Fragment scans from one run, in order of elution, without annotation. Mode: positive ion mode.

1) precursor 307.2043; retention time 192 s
45.984  8,
94.067  7,
99.043  39,
99.062  7,
101.021  14,
102.091  13,
115.037  19,
116.106  100,
123.116  61,
124.115  10,
128.107  7,
142.118  16,
145.048  65,
159.063  24,
160.071  8,
176.093  10,
184.104  7,
200.142  14,
202.108  46,
216.121  28,
217.121  17,
298.203  8

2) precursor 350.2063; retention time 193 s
80.037  21,
107.050  83,
115.063  28,
124.121  23,
128.945  22,
131.003  29,
141.152  26,
143.092  90,
147.078  40,
156.101  26,
158.078  59,
159.066  27,
175.890  21,
202.103  72,
202.138  24,
204.110  22,
216.116  74,
222.113  100,
223.120  29,
258.177  22,
279.013  22,
311.916  21

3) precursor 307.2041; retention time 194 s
99.042  52,
102.090  27,
102.997  25,
103.045  26,
115.033  25,
116.105  100,
117.109  29,
120.061  28,
123.118  29,
135.045  25,
138.985  34,
145.048  25,
146.061  28,
159.065  24,
172.091  24,
184.171  22,
200.143  30,
202.106  60,
216.126  36,
232.888  22,
237.875  27,
245.134  23

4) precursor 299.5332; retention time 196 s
99.041  44,
100.049  33,
102.089  62,
115.035  28,
116.041  27,
116.106  100,
117.110  33,
123.114  44,
124.114  27,
128.108  32,
142.121  32,
143.094  37,
143.127  30,
145.051  38,
146.047  52,
184.133  36,
201.957  27,
202.105  91,
203.110  44,
216.118  42,
227.144  26,
295.193  25

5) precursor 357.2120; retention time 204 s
80.928  23,
93.050  18,
98.062  18,
99.041  32,
102.090  32,
115.039  33,
123.115  78,
124.127  36,
143.094  75,
144.095  21,
145.046  45,
156.100  30,
159.065  100,
184.136  20,
202.107  89,
203.112  58,
216.124  68,
224.122  18,
266.903  20,
281.179  19,
308.873  22,
325.213  30

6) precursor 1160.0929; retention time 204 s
53.034  10,
116.857  6,
140.116  9,
154.134  6,
170.001  8,
182.920  9,
185.015  9,
191.066  10,
237.142  6,
239.088  100,
240.094  8,
241.072  8,
242.053  6,
254.166  6,
295.186  8,
354.093  7,
443.377  13,
807.863  7,
890.911  7,
926.434  10,
943.985  6,
971.906  9

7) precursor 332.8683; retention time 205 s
91.055  23,
96.087  31,
110.098  30,
123.120  100,
124.125  44,
136.937  38,
143.091  50,
144.066  34,
145.051  44,
159.063  75,
170.082  45,
184.090  15,
202.108  43,
203.113  33,
216.125  41,
216.975  57,
227.138  29,
228.117  34,
254.922  51,
258.010  30,
296.933  46,
331.158  40

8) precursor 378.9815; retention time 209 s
108.046  15,
136.061  21,
136.928  11,
145.052  16,
182.974  25,
184.965  13,
185.110  12,
205.146  13,
213.927  12,
222.139  15,
225.128  11,
231.070  10,
232.840  15,
261.888  64,
263.823  11,
263.882  100,
264.884  11,
265.880  28,
266.886  11,
268.835  11,
311.186  10,
314.813  10

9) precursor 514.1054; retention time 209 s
87.922  22,
136.065  21,
180.020  25,
206.105  33,
216.122  21,
218.122  21,
222.982  24,
228.078  20,
250.065  44,
251.073  40,
259.987  22,
265.050  45,
288.948  22,
295.135  23,
309.011  100,
310.017  21,
327.028  22,
356.904  23,
358.029  23,
382.833  27,
449.850  20,
456.039  24

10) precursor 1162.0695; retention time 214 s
118.095  28,
129.989  22,
133.979  16,
175.039  14,
181.044  18,
182.041  18,
238.145  15,
239.086  29,
240.095  19,
241.016  16,
241.067  100,
242.066  17,
243.069  15,
247.076  14,
256.051  15,
441.208  15,
485.974  17,
575.883  15,
608.800  19,
877.039  23,
885.240  18,
943.994  28

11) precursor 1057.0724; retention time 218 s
136.073  31,
205.058  23,
386.675  11,
434.221  15,
584.936  16,
590.896  15,
591.816  17,
643.214  21,
694.761  12,
729.856  23,
732.445  15,
734.671  23,
761.223  11,
804.958  19,
844.671  12,
857.894  17,
881.584  13,
894.705  16,
912.601  16,
943.999  100,
944.995  19,
946.993  12

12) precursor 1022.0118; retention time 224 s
264.120  45,
402.828  37,
416.772  25,
474.767  42,
554.992  30,
593.186  32,
642.657  30,
687.195  32,
705.573  37,
707.784  25,
708.732  38,
711.719  29,
727.668  28,
733.818  29,
780.674  35,
784.170  35,
809.639  38,
915.030  27,
943.984  100,
944.944  37,
944.991  25,
945.038  24

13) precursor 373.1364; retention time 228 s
101.104  7,
186.059  7,
197.045  7,
208.033  7,
209.039  14,
209.945  7,
210.048  59,
211.047  9,
226.044  7,
228.007  12,
230.019  10,
242.036  24,
243.037  10,
256.036  21,
258.016  100,
258.062  7,
259.019  20,
260.009  15,
272.874  8,
273.040  41,
274.044  9,
275.044  7

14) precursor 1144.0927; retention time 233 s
151.002  19,
151.144  23,
198.221  18,
222.153  16,
223.091  100,
223.129  17,
224.092  20,
224.133  21,
602.442  15,
635.894  16,
683.048  21,
728.141  19,
739.864  15,
743.713  16,
749.919  16,
775.761  19,
804.748  14,
804.878  14,
818.664  14,
875.601  21,
943.971  19,
985.723  16

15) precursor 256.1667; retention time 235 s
92.996  16,
102.972  13,
107.082  13,
116.111  16,
132.039  11,
144.009  12,
149.020  18,
151.055  12,
152.060  49,
153.014  14,
153.065  25,
154.069  13,
165.069  43,
165.856  11,
166.078  30,
167.083  100,
168.094  16,
184.109  17,
185.904  11,
186.923  12,
189.074  16,
228.126  15

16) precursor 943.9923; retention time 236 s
107.962  50,
125.020  32,
135.002  28,
158.957  39,
289.019  35,
325.069  44,
336.161  31,
366.393  33,
375.875  30,
400.399  45,
401.850  34,
459.795  34,
474.169  38,
565.891  34,
587.229  40,
596.765  30,
672.731  30,
682.643  42,
701.050  32,
727.073  44,
941.073  53,
943.999  100

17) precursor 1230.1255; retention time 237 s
113.010  16,
302.217  18,
309.118  78,
310.124  18,
381.238  17,
389.109  19,
409.793  15,
534.898  15,
563.852  16,
665.744  23,
718.266  16,
742.688  21,
799.681  18,
816.240  22,
852.411  23,
879.818  19,
935.513  20,
943.988  100,
944.957  32,
945.009  16,
946.374  23,
969.853  16

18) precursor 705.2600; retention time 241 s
132.983  19,
134.961  26,
136.074  21,
173.067  22,
175.016  20,
190.040  75,
191.035  27,
192.036  49,
193.038  18,
217.811  19,
218.036  53,
219.039  27,
220.031  24,
323.979  20,
344.932  18,
350.890  21,
356.073  23,
384.097  100,
385.099  35,
386.093  37,
406.014  19,
468.944  21

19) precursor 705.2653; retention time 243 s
107.968  20,
129.108  24,
133.981  20,
135.006  19,
135.998  21,
187.054  23,
188.912  26,
190.035  37,
192.038  44,
193.049  21,
218.034  95,
221.030  24,
266.994  19,
326.366  20,
376.833  20,
384.092  100,
385.100  43,
386.091  69,
386.147  21,
387.085  20,
400.873  19,
473.255  23

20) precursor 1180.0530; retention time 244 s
162.206  7,
165.926  7,
208.892  7,
259.057  100,
259.134  7,
260.058  14,
261.147  10,
312.669  10,
584.917  7,
585.071  8,
695.707  7,
708.803  7,
741.197  8,
756.672  7,
768.666  8,
783.113  9,
906.652  7,
913.804  9,
943.989  23,
944.080  9,
945.047  6,
986.666  7

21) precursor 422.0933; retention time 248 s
55.912  8,
107.126  12,
122.977  14,
123.023  62,
123.151  8,
124.028  19,
146.974  9,
149.015  9,
165.071  100,
166.071  15,
186.094  8,
194.018  9,
206.094  8,
231.145  10,
238.012  11,
249.114  8,
288.066  10,
299.135  8,
402.076  9,
415.048  9,
420.093  14,
422.095  10

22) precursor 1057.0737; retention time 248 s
135.043  46,
259.067  56,
419.895  35,
461.453  36,
511.140  30,
538.805  34,
613.870  32,
654.688  37,
669.252  37,
711.216  40,
781.905  36,
804.648  37,
805.048  34,
807.694  40,
823.181  33,
830.949  30,
846.900  34,
866.076  32,
880.031  33,
943.976  100,
945.976  34,
1048.856  48

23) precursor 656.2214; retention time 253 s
187.999  24,
206.048  24,
207.066  67,
221.107  49,
222.113  31,
259.987  31,
277.035  29,
285.988  55,
300.145  26,
301.027  53,
303.014  48,
305.034  34,
346.048  100,
347.070  27,
348.052  54,
368.885  26,
383.041  42,
385.041  32,
386.061  27,
426.080  42,
587.244  26,
653.392  26

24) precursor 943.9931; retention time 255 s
262.070  85,
273.117  88,
419.789  60,
508.851  67,
516.852  62,
543.054  58,
546.227  73,
550.804  62,
585.793  73,
596.755  56,
622.877  65,
627.152  98,
636.844  58,
656.232  100,
659.729  77,
694.730  67,
696.688  54,
727.696  60,
765.996  83,
789.017  83,
801.731  73,
808.830  90

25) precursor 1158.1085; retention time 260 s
214.965  35,
233.114  35,
237.108  100,
238.111  35,
241.072  33,
424.000  30,
666.880  29,
682.602  31,
697.934  25,
728.738  28,
745.903  26,
748.814  25,
811.947  37,
831.029  30,
859.405  25,
860.012  34,
883.820  32,
890.222  32,
918.262  59,
944.007  28,
970.349  27,
1091.003  25

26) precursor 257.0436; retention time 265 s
86.947  9,
109.068  10,
141.067  11,
143.079  11,
164.065  15,
165.069  61,
166.070  11,
169.991  10,
178.077  48,
180.091  10,
197.042  27,
198.049  85,
199.053  13,
208.031  47,
209.040  100,
210.048  73,
211.049  28,
224.060  22,
241.011  13,
242.019  28,
255.040  9,
257.043  23

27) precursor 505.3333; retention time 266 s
124.887  8,
139.105  8,
157.078  6,
223.035  6,
224.059  6,
254.938  6,
277.191  7,
283.255  6,
294.110  6,
313.197  10,
321.330  7,
371.243  6,
373.163  6,
373.225  6,
385.150  6,
415.364  7,
421.069  6,
435.877  6,
444.438  7,
473.190  10,
503.344  6,
505.337  100

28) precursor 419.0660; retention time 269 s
99.086  19,
111.092  21,
160.984  17,
177.033  18,
178.072  25,
199.139  23,
210.045  29,
224.065  35,
242.018  20,
248.986  22,
257.043  100,
258.040  53,
259.038  16,
260.061  18,
271.062  24,
272.907  17,
291.988  25,
320.981  19,
339.241  24,
371.984  19,
375.235  19,
419.065  19

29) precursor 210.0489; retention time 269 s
45.007  30,
101.953  18,
107.074  20,
109.917  13,
124.076  22,
134.014  14,
134.942  13,
135.113  9,
135.951  21,
148.930  19,
163.051  18,
164.054  15,
165.068  46,
165.091  15,
166.078  44,
168.068  21,
176.057  20,
178.078  77,
179.080  20,
198.777  26,
208.032  100,
210.047  48

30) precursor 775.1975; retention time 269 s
92.962  5,
173.219  6,
177.030  6,
181.049  9,
181.891  5,
209.033  5,
210.049  6,
240.955  7,
257.044  28,
258.051  8,
318.972  6,
336.972  7,
353.124  5,
357.784  5,
358.142  7,
363.135  5,
416.911  5,
419.065  100,
420.062  19,
421.065  47,
422.058  15,
423.066  5

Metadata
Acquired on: maXis
Run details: extract: methanol; dose: 10 µM; run type: standard
Project: NIH Pharmacologically Active Library
